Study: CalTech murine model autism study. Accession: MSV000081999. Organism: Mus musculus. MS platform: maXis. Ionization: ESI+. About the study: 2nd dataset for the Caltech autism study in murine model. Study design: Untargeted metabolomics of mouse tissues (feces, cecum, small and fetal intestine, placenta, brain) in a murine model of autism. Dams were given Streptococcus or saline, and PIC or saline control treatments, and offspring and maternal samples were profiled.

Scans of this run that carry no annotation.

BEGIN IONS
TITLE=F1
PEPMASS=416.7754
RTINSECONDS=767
80.9494 100
90.9757 16
107.9703 19
184.8897 24
185.1529 15
190.9036 25
357.3096 17
369.2387 21
415.0378 18
415.2303 15
END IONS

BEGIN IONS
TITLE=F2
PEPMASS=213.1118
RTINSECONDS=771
86.0877 15
111.0361 11
130.0870 87
131.0881 17
153.1658 21
170.1830 13
171.0762 10
172.0942 11
185.0910 9
213.1127 100
END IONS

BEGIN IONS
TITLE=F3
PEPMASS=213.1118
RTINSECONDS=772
83.0863 16
101.0651 7
130.0853 100
131.0868 5
135.9281 6
170.1948 21
213.1135 40
END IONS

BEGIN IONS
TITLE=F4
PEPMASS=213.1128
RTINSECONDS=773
88.9361 14
113.1268 9
130.0636 13
130.0868 100
145.0479 13
156.1034 9
170.1984 19
172.0737 10
180.0990 14
213.1168 56
END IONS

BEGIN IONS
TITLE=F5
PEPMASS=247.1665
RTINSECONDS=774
80.9488 21
100.0972 11
124.0883 100
189.1064 9
190.9900 6
206.0883 12
217.0977 8
222.9952 5
247.1637 50
END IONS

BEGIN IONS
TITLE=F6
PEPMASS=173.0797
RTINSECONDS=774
95.0854 8
127.9534 11
144.0690 11
151.9374 8
173.0816 100
END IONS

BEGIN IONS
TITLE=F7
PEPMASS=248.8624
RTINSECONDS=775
80.9483 44
124.0635 10
124.0872 100
125.0934 12
132.9888 10
165.8688 10
177.0762 14
189.0764 10
206.1321 11
247.1589 26
END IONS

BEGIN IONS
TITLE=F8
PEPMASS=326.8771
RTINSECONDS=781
80.9521 16
90.9761 47
158.9633 100
190.9054 26
231.8817 16
256.8162 19
263.9070 17
283.1510 17
286.9199 16
324.9680 18
END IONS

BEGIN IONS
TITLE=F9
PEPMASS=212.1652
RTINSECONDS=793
83.0860 8
97.1028 9
130.0875 61
131.0724 9
169.0828 10
170.1984 16
212.1665 100
END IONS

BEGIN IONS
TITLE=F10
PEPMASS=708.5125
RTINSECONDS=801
439.2065 22
495.2661 71
496.2719 27
551.3312 51
552.3272 26
607.3929 65
608.4019 37
663.4575 67
664.4569 22
708.5168 100
END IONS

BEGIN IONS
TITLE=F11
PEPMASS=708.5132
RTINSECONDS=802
439.2045 46
495.2726 61
496.2641 23
551.3354 45
552.3397 18
607.3900 62
608.3926 38
663.4592 77
665.4589 22
708.5142 100
END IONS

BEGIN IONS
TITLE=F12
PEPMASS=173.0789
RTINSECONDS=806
117.0568 9
131.9327 11
132.9903 8
135.0907 12
173.0815 100
END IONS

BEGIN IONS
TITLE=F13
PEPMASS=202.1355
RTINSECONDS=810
87.0458 9
120.0586 100
121.0614 19
128.1501 16
135.0083 12
162.9087 11
177.9858 27
178.0741 4
189.0979 12
202.1364 57
END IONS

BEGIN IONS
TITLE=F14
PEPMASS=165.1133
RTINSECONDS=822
83.0608 9
84.0842 13
124.0905 62
145.9485 8
148.0910 53
165.1113 100
END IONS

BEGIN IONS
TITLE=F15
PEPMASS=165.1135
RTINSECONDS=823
82.9462 9
83.0587 10
124.0929 18
125.0842 11
139.0865 6
147.1126 9
148.0867 7
149.0743 4
165.1151 100
END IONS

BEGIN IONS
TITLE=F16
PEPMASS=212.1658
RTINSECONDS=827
97.1031 8
130.0872 95
131.0910 8
140.9931 7
153.1678 16
155.1197 8
170.1952 16
171.1918 5
196.1144 5
212.1697 100
END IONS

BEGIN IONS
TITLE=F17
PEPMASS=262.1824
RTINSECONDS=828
80.9485 4
90.9823 3
132.9906 3
135.0047 5
138.9082 3
158.9602 2
159.0783 3
203.1043 3
244.1733 3
262.1821 100
END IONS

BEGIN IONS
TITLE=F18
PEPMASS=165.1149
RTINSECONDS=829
80.0458 11
80.9485 24
83.0594 8
96.9212 7
124.0861 21
125.0660 10
148.0871 6
150.9715 5
165.1140 100
END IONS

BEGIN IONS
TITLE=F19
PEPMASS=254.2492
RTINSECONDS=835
80.9468 21
97.0997 14
114.1298 16
140.9769 14
172.1026 17
184.8840 17
184.9154 19
212.0461 16
212.2410 21
254.2498 100
END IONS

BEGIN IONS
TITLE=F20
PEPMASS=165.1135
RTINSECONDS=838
81.0455 9
83.0592 8
107.9674 5
124.0708 5
124.0898 10
136.1149 5
143.9576 5
148.0838 25
149.0848 12
165.1148 100
END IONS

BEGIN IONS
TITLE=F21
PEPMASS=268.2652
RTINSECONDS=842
80.9405 6
82.9460 8
83.0861 12
96.9259 8
186.1091 7
198.8557 12
206.8968 19
208.8881 13
268.2667 100
END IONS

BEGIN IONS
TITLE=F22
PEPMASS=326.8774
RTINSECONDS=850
90.9783 100
111.0046 12
134.9991 12
158.9621 55
186.2192 14
191.9063 12
216.9270 18
221.1909 12
258.0915 12
261.8997 24
END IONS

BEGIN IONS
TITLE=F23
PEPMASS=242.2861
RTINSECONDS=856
85.0983 6
90.9806 6
107.9677 12
125.0309 6
133.9795 6
161.0205 5
172.9845 5
173.0757 5
175.0306 5
242.2862 100
END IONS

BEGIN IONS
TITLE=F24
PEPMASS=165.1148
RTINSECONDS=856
80.9484 8
96.9204 12
107.9651 8
121.1020 6
124.0881 20
148.0921 10
165.1114 100
END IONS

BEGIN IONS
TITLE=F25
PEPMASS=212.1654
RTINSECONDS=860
82.9483 7
130.0605 8
130.0874 100
131.0885 12
170.0272 6
170.1897 11
195.1224 11
212.1668 99
END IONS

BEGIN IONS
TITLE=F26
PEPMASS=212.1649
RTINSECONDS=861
85.0965 4
102.0849 5
130.0879 100
153.1657 6
170.1906 18
212.1662 54
END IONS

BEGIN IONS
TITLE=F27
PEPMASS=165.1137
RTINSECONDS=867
80.9491 23
83.0606 28
110.0852 10
121.9775 11
124.0876 29
129.9728 14
136.0913 12
148.0857 20
149.1067 11
165.1148 100
END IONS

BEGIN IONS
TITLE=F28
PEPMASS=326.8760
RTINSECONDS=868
80.9494 24
90.9772 100
132.8782 15
135.0039 24
158.9643 83
190.9013 30
208.8941 24
260.9498 17
261.8923 14
325.3314 13
END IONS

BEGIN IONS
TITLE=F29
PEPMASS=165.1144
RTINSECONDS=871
80.9487 9
96.9205 7
109.1022 11
120.0805 10
123.0790 8
124.0868 17
136.1154 7
148.0861 18
149.1214 9
165.1167 100
END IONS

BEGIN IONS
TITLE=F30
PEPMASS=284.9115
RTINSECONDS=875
80.9494 26
82.9460 18
90.9734 16
112.1195 13
151.0124 13
168.0383 14
216.9247 100
218.9263 12
240.2636 15
283.2778 53
END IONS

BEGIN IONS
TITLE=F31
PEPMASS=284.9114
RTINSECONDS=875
80.9487 27
82.9443 21
90.9753 35
140.1059 11
158.9672 10
216.9245 100
218.9233 17
226.9475 11
283.1947 10
283.2836 30
END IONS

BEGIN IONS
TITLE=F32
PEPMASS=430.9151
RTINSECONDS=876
149.0938 9
158.9659 25
159.9699 8
161.0652 9
184.8910 11
226.9527 100
294.9418 10
362.9229 12
428.3095 26
429.2835 31
END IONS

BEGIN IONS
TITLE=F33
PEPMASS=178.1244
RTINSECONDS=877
119.0484 24
133.1286 2
135.9283 4
137.1157 4
178.1231 100
END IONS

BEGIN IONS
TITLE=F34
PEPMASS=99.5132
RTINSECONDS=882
83.9382 5
87.0030 11
88.0045 39
89.0069 6
90.9468 6
92.9500 5
93.9564 5
96.0115 14
97.0107 100
END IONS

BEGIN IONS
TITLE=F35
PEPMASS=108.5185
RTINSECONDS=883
86.0089 24
87.0036 73
95.0114 26
96.0117 81
97.0098 38
98.0145 100
99.9485 11
106.0169 16
END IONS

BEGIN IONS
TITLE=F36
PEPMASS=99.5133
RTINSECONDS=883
77.9991 4
79.0002 4
87.0039 20
88.0058 61
89.0026 8
96.0106 15
97.0102 100
98.0089 24
END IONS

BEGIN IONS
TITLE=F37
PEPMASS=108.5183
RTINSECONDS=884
77.0004 15
86.0078 38
87.0058 100
95.0136 17
96.0109 67
97.0111 27
97.9513 23
98.0126 60
101.0105 15
106.0150 27
END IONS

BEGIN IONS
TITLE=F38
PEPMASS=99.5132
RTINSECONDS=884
78.0007 7
79.0006 6
87.0050 51
88.0057 75
89.0050 6
90.9484 6
92.9460 6
96.0097 35
97.0102 100
98.0080 14
END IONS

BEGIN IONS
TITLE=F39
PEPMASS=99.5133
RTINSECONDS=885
78.0003 14
78.9996 17
83.8729 6
87.0052 100
88.0051 50
89.0020 9
90.9488 6
96.0102 87
97.0107 97
98.0073 11
END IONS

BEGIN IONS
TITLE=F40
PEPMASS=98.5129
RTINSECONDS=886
86.0056 9
86.9856 5
87.0057 100
87.0693 5
88.0055 5
89.0079 5
90.9513 4
95.0126 7
96.0096 95
97.0097 37
END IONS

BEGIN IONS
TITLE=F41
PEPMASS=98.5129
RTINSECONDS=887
77.9987 5
87.0047 100
90.9465 6
95.0129 5
96.0099 65
97.0089 7
END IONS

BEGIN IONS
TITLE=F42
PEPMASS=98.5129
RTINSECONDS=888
77.9992 15
79.0012 5
86.0075 6
87.0050 93
88.0061 10
95.0136 11
96.0101 100
97.0101 7
END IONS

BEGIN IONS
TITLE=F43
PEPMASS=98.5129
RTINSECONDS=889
78.0006 15
86.0083 6
87.0055 100
90.9476 7
95.0136 8
96.0104 79
97.0102 6
END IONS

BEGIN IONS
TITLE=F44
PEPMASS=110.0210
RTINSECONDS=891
77.9997 17
86.0073 9
87.0052 100
95.0125 5
96.0101 64
98.0148 8
99.0141 24
99.9495 4
105.0161 7
END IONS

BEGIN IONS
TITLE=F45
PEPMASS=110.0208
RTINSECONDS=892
78.0004 14
86.0071 17
87.0050 100
95.0125 6
96.0102 63
98.0154 13
99.0139 29
99.9488 5
105.0152 6
END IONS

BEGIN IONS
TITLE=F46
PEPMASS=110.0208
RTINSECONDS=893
78.0001 15
86.0070 10
87.0050 100
95.0119 7
96.0102 57
98.0158 8
99.0142 28
99.9484 5
105.0150 7
110.0201 4
END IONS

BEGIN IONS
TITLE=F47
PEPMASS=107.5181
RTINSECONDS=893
84.0153 31
86.0058 36
87.0058 28
93.0200 100
END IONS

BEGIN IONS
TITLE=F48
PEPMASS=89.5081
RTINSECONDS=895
77.9998 9
86.0070 12
87.0052 100
END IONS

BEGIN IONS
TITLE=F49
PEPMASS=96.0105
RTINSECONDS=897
78.0012 6
86.0075 36
87.0053 100
90.9482 8
96.0103 40
END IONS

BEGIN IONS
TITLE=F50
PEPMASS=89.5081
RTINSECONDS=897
78.0000 8
87.0054 100
88.0056 5
END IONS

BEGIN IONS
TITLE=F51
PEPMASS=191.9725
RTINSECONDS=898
77.0420 16
132.9590 37
141.9616 15
149.0150 17
149.9489 21
164.9872 100
166.9876 18
167.9722 15
173.9882 25
191.9710 20
END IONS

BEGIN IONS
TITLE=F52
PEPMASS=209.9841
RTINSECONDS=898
84.9614 100
85.9671 12
112.9686 12
125.9867 65
127.9587 18
132.9593 18
144.0004 61
149.9421 12
161.9987 14
162.0089 19
END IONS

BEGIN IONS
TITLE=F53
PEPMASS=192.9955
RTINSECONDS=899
90.9488 100
100.9426 32
108.9569 26
132.9586 91
150.9683 69
153.9799 53
164.9864 77
168.9483 37
171.9926 89
173.9621 26
END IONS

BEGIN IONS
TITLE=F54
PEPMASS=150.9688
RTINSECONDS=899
84.9616 21
98.9777 15
108.9617 14
113.9648 22
126.9717 100
128.9625 15
131.9297 17
132.0057 15
132.9615 27
140.9536 49
END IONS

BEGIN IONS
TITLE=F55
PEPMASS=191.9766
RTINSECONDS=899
132.9624 22
148.9771 27
148.9960 16
149.9606 36
150.9689 56
153.9801 25
158.9377 19
164.9841 100
167.9734 17
173.9845 18
END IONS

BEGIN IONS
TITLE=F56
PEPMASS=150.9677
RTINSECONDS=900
84.9609 23
90.9027 28
108.9632 45
113.9666 36
126.9733 94
130.9644 20
132.9608 22
140.9518 100
141.9569 19
150.9658 20
END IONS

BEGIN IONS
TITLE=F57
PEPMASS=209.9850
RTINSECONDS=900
84.9605 100
102.9700 18
125.9878 54
130.9658 12
143.9984 76
160.9702 16
162.0095 27
163.9753 13
164.9821 20
188.0025 18
END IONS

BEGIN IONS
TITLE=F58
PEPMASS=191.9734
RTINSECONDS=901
90.9047 27
132.9597 31
133.9627 21
148.9894 27
149.0125 22
149.9610 27
153.9770 20
164.9860 100
173.9843 20
191.9731 27
END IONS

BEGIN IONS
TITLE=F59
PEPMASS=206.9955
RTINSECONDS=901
84.9609 97
125.9858 100
132.9557 31
143.9994 22
150.9698 28
158.9751 36
164.9844 24
167.0124 22
181.9555 25
193.9873 22
END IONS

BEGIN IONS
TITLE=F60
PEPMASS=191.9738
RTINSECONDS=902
113.9650 29
132.9593 59
142.9575 26
148.9914 57
149.9618 30
150.9712 24
155.9768 24
164.9852 100
168.9504 21
191.9730 24
END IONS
